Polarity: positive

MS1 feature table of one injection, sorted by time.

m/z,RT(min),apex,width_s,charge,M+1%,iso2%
394.327,0.14,6.0e3,11,-,-,-
819.418,0.24,5.2e3,13,-,-,-
235.182,0.30,2.5e4,7,-,-,-
309.998,0.33,3.0e4,56,-,-,-
378.020,0.33,6.6e3,16,-,-,-
551.352,0.38,6.0e3,35,-,-,-
1495.718,0.46,9.1e3,28,-,-,-
1116.057,0.46,8.0e3,14,-,-,-
405.214,0.46,4.2e3,36,-,-,-
380.037,0.49,1.0e4,15,-,-,-
269.811,0.49,6.2e3,48,-,-,-
394.335,0.49,6.1e3,11,-,-,-
379.031,0.49,4.7e3,15,-,-,-
304.637,0.52,8.8e3,7,-,-,-
541.290,0.52,3.9e3,13,-,-,-
540.599,0.54,5.4e3,31,-,-,-
376.031,0.57,4.0e4,11,-,-,-
810.309,0.57,3.0e3,18,-,-,-
547.935,0.63,7.6e3,29,-,-,-
609.216,0.63,3.4e3,13,-,-,-
415.449,0.67,7.9e3,15,-,-,-
811.453,0.67,5.3e3,24,-,-,-
1253.541,0.67,5.0e3,15,-,-,-
405.218,0.67,3.7e3,19,-,-,-
235.182,0.70,2.1e4,9,-,-,-
812.920,0.70,6.8e3,11,-,-,-
378.027,0.73,3.5e4,138,-,-,-
382.029,0.76,2.0e4,140,-,-,-
188.020,0.76,1.6e4,24,-,-,-
610.268,0.76,1.4e4,29,-,-,-
304.637,0.76,9.5e3,24,-,-,-
189.020,0.76,5.6e3,16,-,-,-
1080.223,0.76,5.0e3,9,-,-,-
553.250,0.76,5.0e3,17,-,-,-
811.349,0.76,4.4e3,24,-,-,-
236.177,0.76,2.8e3,14,-,-,-
810.937,0.79,2.5e4,18,-,-,-
189.018,0.79,1.5e4,23,-,-,-
415.198,0.79,1.2e4,18,-,-,-
378.020,0.79,6.3e3,22,-,-,-
376.046,0.82,1.9e4,7,-,-,-
1361.768,0.89,7.7e3,24,-,-,-
379.031,0.89,3.5e3,31,-,-,-
986.308,0.92,1.1e4,10,-,-,-
1219.565,0.92,6.9e3,22,-,-,-
235.179,0.94,3.6e4,30,-,-,-
1361.263,0.97,9.7e3,75,-,-,-
359.751,1.00,1.0e4,34,-,-,-
269.813,1.00,7.3e3,39,-,-,-
1101.635,1.00,4.6e3,28,-,-,-
376.032,1.03,4.0e4,25,1,17,-
1125.688,1.06,6.8e3,39,-,-,-
189.018,1.11,1.4e4,19,-,-,-
304.637,1.11,9.9e3,13,-,-,-
405.460,1.11,8.4e3,17,-,-,-
1080.888,1.25,9.1e3,18,-,-,-
751.069,1.25,7.4e3,28,-,-,-
236.180,1.28,3.3e3,16,-,-,-
379.032,1.28,3.0e3,11,-,-,-
553.930,1.33,1.2e4,54,-,-,-
547.935,1.33,1.0e4,46,-,-,-
579.270,1.33,8.1e3,140,-,-,-
625.276,1.33,7.3e3,58,-,-,-
539.616,1.33,7.3e3,28,-,-,-
608.268,1.33,5.1e3,52,-,-,-
308.001,1.36,4.1e4,24,-,-,-
188.019,1.36,1.4e4,43,-,-,-
844.460,1.36,4.8e3,10,-,-,-
311.001,1.36,4.2e3,13,-,-,-
378.020,1.39,5.7e3,51,-,-,-
1081.223,1.41,7.0e3,19,-,-,-
189.018,1.44,1.3e4,13,-,-,-
415.198,1.44,1.3e4,18,-,-,-
117.590,1.44,5.5e3,23,-,-,-
376.030,1.47,3.8e4,67,-,-,-
309.998,1.47,3.0e4,20,-,-,-
378.029,1.47,2.9e4,16,-,-,-
381.036,1.47,2.6e4,34,-,-,-
540.955,1.47,7.8e3,19,-,-,-
830.392,1.47,3.8e3,20,-,-,-
311.995,1.50,1.1e4,33,-,-,-
304.637,1.50,1.1e4,38,-,-,-
405.209,1.54,1.2e4,34,-,-,-
359.749,1.54,9.9e3,37,-,-,-
812.922,1.54,6.1e3,16,-,-,-
540.628,1.54,4.8e3,11,-,-,-
189.018,1.63,1.1e4,21,-,-,-
1185.647,1.63,4.7e3,8,-,-,-
541.270,1.69,4.0e3,11,-,-,-
405.460,1.76,7.8e3,16,-,-,-
1080.554,1.76,7.2e3,16,-,-,-
811.939,1.76,4.5e3,46,-,-,-
405.209,1.79,1.1e4,43,-,-,-
539.621,1.79,1.0e4,31,-,-,-
380.039,1.79,9.9e3,30,-,-,-
551.351,1.79,6.5e3,43,-,-,-
561.936,1.79,4.2e3,15,-,-,-
189.019,1.82,9.6e3,26,-,-,-
381.036,1.85,2.7e4,23,-,-,-
540.600,1.85,9.2e3,167,-,-,-
